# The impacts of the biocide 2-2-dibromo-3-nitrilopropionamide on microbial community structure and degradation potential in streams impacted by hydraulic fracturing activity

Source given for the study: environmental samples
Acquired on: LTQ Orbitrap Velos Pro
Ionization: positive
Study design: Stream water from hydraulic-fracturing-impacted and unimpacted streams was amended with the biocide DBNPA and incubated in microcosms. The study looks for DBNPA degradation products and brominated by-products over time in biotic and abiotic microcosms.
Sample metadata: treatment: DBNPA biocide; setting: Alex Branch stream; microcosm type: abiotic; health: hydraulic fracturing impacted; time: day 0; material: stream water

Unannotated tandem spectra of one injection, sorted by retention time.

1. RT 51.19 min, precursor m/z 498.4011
33-100%: 481.3380	481.3020 | 8-33%: 482.3436	482.2851	454.3461	391.7434	382.2334	371.2648	355.2228	354.2380	337.2122	255.1702 | 0-8%: 482.3185	482.0616	481.0869	480.7242	471.3754	471.3519	464.2745	455.3225	454.2899	392.2453	372.2491	369.2180	368.2536	272.1973	242.1397	241.1550

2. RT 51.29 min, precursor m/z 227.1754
33-100%: 210.1684 | 8-33%: 164.1456 | 0-8%: 213.1708	200.0704	160.1334	148.0719	110.0603	107.0649	101.1151	94.8664	73.9511	58.0647	57.0423

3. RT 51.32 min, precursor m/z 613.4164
33-100%: 613.4221	595.4119 | 8-33%: 596.4151	581.3963	563.3857	453.3476	369.2415	355.2259	337.2150 | 0-8%: 597.4179	582.4000	578.4052	577.4017	564.3889	485.3739	468.3468	467.3634	454.3307	436.3206	435.3369	370.2449	368.2576	356.2293	338.2184	336.2312	259.2038	242.1772	210.1507

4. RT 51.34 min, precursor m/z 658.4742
33-100%: 641.3727	641.1665	523.1139 | 8-33%: 550.1597	505.1035	337.2103	201.1020 | 0-8%: 623.1097	563.1922	537.9340	512.7603	502.2706	471.8542	453.3324	340.7577	297.9311	279.7605	277.2517	233.0443	212.0756	209.8949	187.9106

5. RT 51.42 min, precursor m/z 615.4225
33-100%: 615.4237	597.4133	596.4105 | 8-33%: 582.3954	564.3847	454.3479	370.2424	369.2392	338.2161	337.2128 | 0-8%: 583.3981	578.4003	565.3876	486.3739	469.3471	468.3650	455.3306	453.3442	437.3206	436.3372	371.2450	356.2268	355.2235	336.2288	260.2055	259.2021	211.1525	210.1493

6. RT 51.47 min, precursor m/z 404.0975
33-100%: 395.2780	386.0667	371.2444 | 8-33%: 386.2350	385.0818	372.2476	370.2425	369.2385	359.0594	358.2660	357.2627	339.2186	337.2130	331.7457	328.2552	327.2516	209.1175 | 0-8%: 404.0929	395.7809	395.2012	394.7696	392.0646	385.2621	385.2350	358.0546	340.7520	272.6956	173.0961

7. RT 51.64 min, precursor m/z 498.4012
33-100%: 481.3401	453.3457 | 8-33%: 480.3596	354.2385	337.2142 | 0-8%: 480.2987	480.0783	469.2960	447.8911	416.7794	377.2859	355.2248	343.0263	304.0296	294.8409	280.9090	276.9267	263.2275

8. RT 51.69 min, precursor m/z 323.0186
33-100%: 323.0186	304.0241 | 8-33%: 295.0237	251.0339 | 0-8%: 305.2223	305.0275	223.0387	175.0022

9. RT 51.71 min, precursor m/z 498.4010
33-100%: 481.3379	481.3018 | 8-33%: 482.3419	482.2853	482.0620	391.7433	382.2338	372.2498	355.2223	354.2386	337.2122 | 0-8%: 481.1086	481.0860	480.8823	480.7263	471.3521	464.2772	455.0279	454.3474	454.2903	453.3090	392.2481	371.2646	368.2539	272.1971	258.1800	255.1703	244.2025

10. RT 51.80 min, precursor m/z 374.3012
33-100%: 357.2288 | 8-33%: 357.2032	348.0773	347.0665	339.2186 | 0-8%: 366.2119	365.7067	357.1559	357.0884	355.2228	352.2377	348.0541	347.8681	337.2108	332.0555	329.0572	318.9229	305.0082	296.9817	296.8819	294.9836	293.9823	282.0383	276.0597	267.8781	230.1382	212.1295	210.1484

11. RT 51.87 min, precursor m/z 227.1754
33-100%: 210.1683 | 8-33%: 164.1456 | 0-8%: 220.8622	209.7517	200.0712	189.2394	181.8538	151.1212	135.1660	131.1231	121.0680	102.9951	100.1121	93.9681	75.0529	66.9945	60.9586	58.0236

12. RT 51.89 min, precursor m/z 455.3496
33-100%: 455.3495	436.3363 | 8-33%: 337.2316	210.1682	209.1650 | 0-8%: 437.3393	418.3260	344.3105	336.2283	327.2838	228.1593	227.1949	226.1914	211.1522	210.1489

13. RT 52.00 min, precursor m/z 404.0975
33-100%: 395.2779	371.2446 | 8-33%: 386.2356	386.0669	385.0815	372.2468	370.2422	359.0593	339.2184	331.7460 | 0-8%: 404.0976	395.7808	394.7882	394.2694	385.2609	385.2341	369.2383	358.0536	357.2610	340.7517	340.2215	338.7369	338.2179	337.2130	328.2557	327.2516	245.1849	210.1494

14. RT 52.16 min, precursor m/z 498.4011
33-100%: 481.3403	453.3454 | 8-33%: 480.3547	470.3736	354.2401	337.2152 | 0-8%: 480.1313	457.8649	454.3133	415.4725	391.7441	376.7763	373.8931	371.3022	355.2267	335.1463	261.9683	205.0907	204.8605

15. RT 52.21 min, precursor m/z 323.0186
33-100%: 323.0185	304.0241 | 8-33%: 295.0238	251.0340 | 0-8%: 305.2223	305.0276	223.0389	175.0023

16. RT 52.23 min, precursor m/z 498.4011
33-100%: 481.3378	481.3019	337.2121 | 8-33%: 482.3435	482.3181	482.2856	482.0620	463.2909	454.2906	391.7426	382.2333	372.2487	371.2646	355.2222	354.2383	255.1705 | 0-8%: 481.7345	481.0777	471.3521	471.3145	464.2734	455.3229	454.3456	445.2811	351.1908	272.1966	244.2014	241.1539

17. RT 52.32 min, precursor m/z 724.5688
33-100%: 524.1169	523.1135 | 8-33%: 506.1062	505.1031 | 0-8%: 716.6049	707.5073	706.2039	680.4843	670.0605	648.2518	644.6488	631.1505	622.4365	616.1727	613.6925	609.3926	595.6393	576.5213	559.5332	499.8174	498.2564	486.5478	470.5034	458.8689	453.3429	432.7875	363.4325	185.9321

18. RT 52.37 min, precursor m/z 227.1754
33-100%: 210.1683 | 8-33%: 164.1454 | 0-8%: 227.1737	214.8267	200.0704	190.1210	181.1055	176.1515	175.0161	160.1334	117.1389	101.1157	100.1120	93.9786	91.9520	81.9246	77.0328	54.0155

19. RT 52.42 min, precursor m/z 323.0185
33-100%: 323.0186 | 8-33%: 295.0237	251.0340 | 0-8%: 305.0277	223.0390

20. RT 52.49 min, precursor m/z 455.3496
33-100%: 455.3495	436.3362 | 8-33%: 337.2316	210.1682	209.1650 | 0-8%: 437.3392	418.3259	344.3104	336.2283	327.2840	229.1629	228.1594	227.1949	226.1914	211.1522	210.1489

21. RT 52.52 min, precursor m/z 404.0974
33-100%: 394.7861	371.2446 | 8-33%: 395.2901	386.0671	372.2470	331.2541 | 0-8%: 386.2819	386.2349	385.2600	385.2334	385.0813	381.2541	380.7519	370.2421	369.2379	359.0600	355.2229	340.7509	340.2206	339.2184	338.2445	338.2164	337.2124	336.2280	331.7574	227.1756	226.1914	210.1491

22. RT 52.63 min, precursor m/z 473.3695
33-100%: 455.3186	455.2959	356.2265 | 8-33%: 455.0877	450.7941	438.2956	357.2290	355.2245	354.2397	350.0646	338.2157	337.2130	324.2012	244.2018 | 0-8%: 456.3287	456.1011	455.3554	454.7977	443.2583	393.2139	326.7495	323.1839	312.0541	277.2416	254.9503	136.9704	125.1431

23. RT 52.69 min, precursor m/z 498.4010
33-100%: 481.3407	453.3456 | 8-33%: 480.3566	337.2133 | 0-8%: 480.1268	470.3717	470.0419	454.3131	454.0124	414.6541	403.9902	391.7432	371.3043	354.2415	336.2233	255.1723	247.9033	244.2032	230.2155	221.0125	209.1630	208.1398	191.1340	187.7711

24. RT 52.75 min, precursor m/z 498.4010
33-100%: 481.3377	481.3019 | 8-33%: 482.3423	482.2843	391.7420	382.2328	355.2225	354.2385	337.2122	255.1698 | 0-8%: 482.3180	482.0612	471.3719	471.3521	464.2744	455.0292	454.3474	454.2898	453.3439	392.2445	372.2486	371.2653	368.2532	272.1966	244.2005	227.1760	216.1227	210.1481

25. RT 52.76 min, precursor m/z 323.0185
33-100%: 323.0186	304.0241 | 8-33%: 295.0238	251.0340 | 0-8%: 305.2224	305.0276	223.0389	196.1333	175.0020

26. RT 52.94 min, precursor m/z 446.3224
33-100%: 404.7847	404.2829	401.1748	347.8495 | 8-33%: 437.8228	429.0028	428.0415	403.7912	401.7684	400.2686	370.2576	365.8605 | 0-8%: 437.3335	436.8168	432.3035	430.0883	429.0711	428.1020	418.0567	395.2792	383.2061	383.0878	366.2028	345.1488	340.0440	327.1379	271.1888	215.1287

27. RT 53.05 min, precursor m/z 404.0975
33-100%: 371.2446 | 8-33%: 395.7690	395.2766	394.7860	386.0674	372.2470	370.2422	369.2385	339.2174 | 0-8%: 386.2806	386.2356	385.2606	385.2333	385.0820	359.0592	340.2773	340.2211	339.2367	338.7363	338.2440	338.2155	337.2115	332.2375	331.7451	331.2537	330.2224	227.1761	210.1485

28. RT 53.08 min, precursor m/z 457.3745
33-100%: 440.3118	439.3264 | 8-33%: 439.3481	439.2942	439.0925	438.3424	422.3016	354.2389	343.3066	337.2119	330.2751	244.2021 | 0-8%: 440.2753	440.0966	439.0561	437.3394	429.1071	429.0699	422.2657	421.3169	412.0491	349.0812	342.2093	339.2369	336.2281	314.2798	210.1684	209.1650

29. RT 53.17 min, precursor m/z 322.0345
33-100%: 304.0240 | 8-33%: 322.0347	303.0402 | 0-8%: 175.0022

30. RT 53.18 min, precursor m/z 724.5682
33-100%: 524.1169	523.1135 | 8-33%: 706.4557	506.1065	505.1043 | 0-8%: 616.1771	474.4890	373.8739	350.0238	321.1351	279.9113	276.9557	271.1050	267.7427	256.3229	232.7560	202.1105	188.8967

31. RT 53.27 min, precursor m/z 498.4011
33-100%: 481.3377	481.3014	337.2116 | 8-33%: 482.3438	482.2844	482.0605	454.3453	454.2910	382.2332	371.2655	355.2231	354.2386	255.1702 | 0-8%: 482.3163	481.1225	481.0866	480.7265	478.9394	471.3230	463.2887	391.7439	389.0422	338.2130	272.1960	268.2911	223.8549	216.1231	206.0771

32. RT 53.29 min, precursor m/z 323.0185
33-100%: 323.0186	304.0241 | 8-33%: 295.0237	251.0339 | 0-8%: 305.2223	305.0276	223.0390	196.1332	175.0022

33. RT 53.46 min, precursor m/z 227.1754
33-100%: 210.1683 | 0-8%: 214.1041	211.1518	207.0370	182.8016	168.0725	165.9393	164.1462	162.1140	153.9037	137.0736	136.0058	134.9678	122.9469	120.0237	116.8463	111.8827	106.9931	100.1120	77.9026	70.9417	50.9878

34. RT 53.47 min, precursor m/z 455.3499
33-100%: 455.3498	436.3363 | 8-33%: 337.2316	210.1682	209.1650 | 0-8%: 437.3397	418.3259	344.3104	336.2282	327.2838	228.1594	227.1949	226.1914	211.1522	210.1489

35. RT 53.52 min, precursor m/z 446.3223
33-100%: 401.1750	347.8494 | 8-33%: 437.8223	432.3015	430.0900	429.0709	429.0029	428.0394	401.7681	383.0872 | 0-8%: 432.8031	428.3052	428.2408	428.0082	427.9378	411.9911	411.0614	400.9719	383.2087	366.2020	365.8604	365.1959	340.0452	327.1383	319.9817	271.1136	253.1035	233.1378

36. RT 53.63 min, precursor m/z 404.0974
33-100%: 386.2805	372.2470	371.2444 | 8-33%: 395.2773	394.7870	386.0667	370.2424	340.2207	339.2177 | 0-8%: 395.7671	395.3015	395.1911	371.6925	369.2386	340.7507	338.2471	338.2160	337.2135	331.7455	331.2535	322.7098	291.2479	222.1998	202.7675	198.2276	120.8745	115.9505

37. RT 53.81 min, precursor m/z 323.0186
33-100%: 323.0186	304.0241 | 8-33%: 305.0275	295.0237	251.0339 | 0-8%: 305.2223	223.0388	175.0024

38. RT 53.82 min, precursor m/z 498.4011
33-100%: 481.3381	481.3018 | 8-33%: 482.3436	482.2854	482.0623	481.1272	391.7427	382.2341	372.2502	371.2654	355.2228	354.2386	337.2127	255.1702 | 0-8%: 482.3123	471.3513	464.2748	463.3290	455.0309	454.3470	454.2918	409.9720	392.2452	338.2115	272.1962	244.2017	241.1555	225.2000

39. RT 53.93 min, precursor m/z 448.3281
33-100%: 431.3023	430.2263	430.0557	421.0461	403.0928	336.2281	205.1338 | 8-33%: 439.8007	439.3040	438.8267	430.9225	430.2698	412.0467	403.2318	403.1792	403.1180	402.2589	385.0530	377.0563	331.9531	274.1846	264.2515	256.1740	255.1608	252.9324	250.8871	209.1649	117.0615

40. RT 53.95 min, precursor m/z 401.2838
33-100%: 369.2384	337.2123 | 8-33%: 242.1753	210.1490 | 0-8%: 383.2542	370.2419	259.2018	228.1596	227.1756

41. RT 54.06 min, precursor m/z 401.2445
33-100%: 369.2390	337.2129 | 8-33%: 242.1757	210.1494 | 0-8%: 383.2548	370.2425	259.2023	228.1600	227.1760

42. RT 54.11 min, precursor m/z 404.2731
33-100%: 372.2469 | 8-33%: 371.2445	370.2420	340.2208 | 0-8%: 386.2626	339.2184	338.2155	337.2118

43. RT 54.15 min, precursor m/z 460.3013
33-100%: 415.2561	335.2368 | 8-33%: 450.8116	442.1119	442.0686	401.2586	378.1735	354.0764	317.2268 | 0-8%: 446.0920	361.8687	314.6971	296.0305	217.7729	182.9775	173.8661	163.0333	158.8332	134.9314

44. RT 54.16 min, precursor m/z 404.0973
33-100%: 372.2471 | 8-33%: 371.2444	370.2417	340.2204 | 0-8%: 399.4698	386.2629	381.8752	370.6951	339.2183	338.2154	337.2038	268.7514	268.1382	264.9761	168.9582	145.1106	126.8795	106.9471

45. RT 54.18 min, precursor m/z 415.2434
33-100%: 384.2211	260.2052	259.2018 | 8-33%: 399.2211	398.2368	398.0668	366.7154	216.1232 | 0-8%: 388.0441	383.2167	374.0288	360.0519	352.1949	351.1981	346.0341	338.3892	337.2033	323.0282	273.1798	257.1593	238.1631	231.0387	229.9638	192.1281	107.8733	105.8646	101.0746

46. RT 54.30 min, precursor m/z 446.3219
33-100%: 429.2231	255.1703 | 8-33%: 438.3220	437.8224	429.2866	429.0710	415.2085	397.1980	367.2022	291.1917	273.1808	269.1502 | 0-8%: 430.0509	413.2301	411.2137	401.7689	384.0711	381.2641	379.1852	353.2072	347.1603	289.1755	287.1597	270.1335	256.1545	252.1224	238.1072	224.1282

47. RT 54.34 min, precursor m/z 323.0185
33-100%: 323.0186	304.0241 | 8-33%: 295.0238	251.0340 | 0-8%: 305.2224	305.0276	223.0388	196.1333	175.0023

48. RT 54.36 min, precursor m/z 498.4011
33-100%: 480.1294	453.3456 | 8-33%: 481.3407 | 0-8%: 480.9045	480.3552	480.0894	480.0749	470.3697	470.1120	470.0448	462.1166	413.8263	405.0818	401.2600	387.0726	369.2289	354.2398	337.2128	308.7253	298.0453	272.8050	255.1706	244.2026	201.1033	198.0196	181.0077	175.0899	161.1377

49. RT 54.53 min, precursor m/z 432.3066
33-100%: 414.0801	387.0907 | 8-33%: 414.2321 | 0-8%: 400.2166	396.0507	388.0826	386.0873	332.1982	322.9164	321.9224	320.9192	318.9224

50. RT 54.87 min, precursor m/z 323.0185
33-100%: 323.0186	304.0241 | 8-33%: 295.0237	251.0339 | 0-8%: 305.2224	305.0276	223.0389	175.0024

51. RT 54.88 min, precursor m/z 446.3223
33-100%: 438.3238	429.2859	429.0717	401.7689 | 8-33%: 441.3437	438.8288	438.2971	437.8221	437.7968	437.3252	431.0871	430.2679	430.0559	429.2215	429.0023	425.3224	419.7796	403.9388	402.1732	384.0732	354.2378	331.9520	255.1707 | 0-8%: 419.0570	402.0830	224.0928	217.9236	150.1626
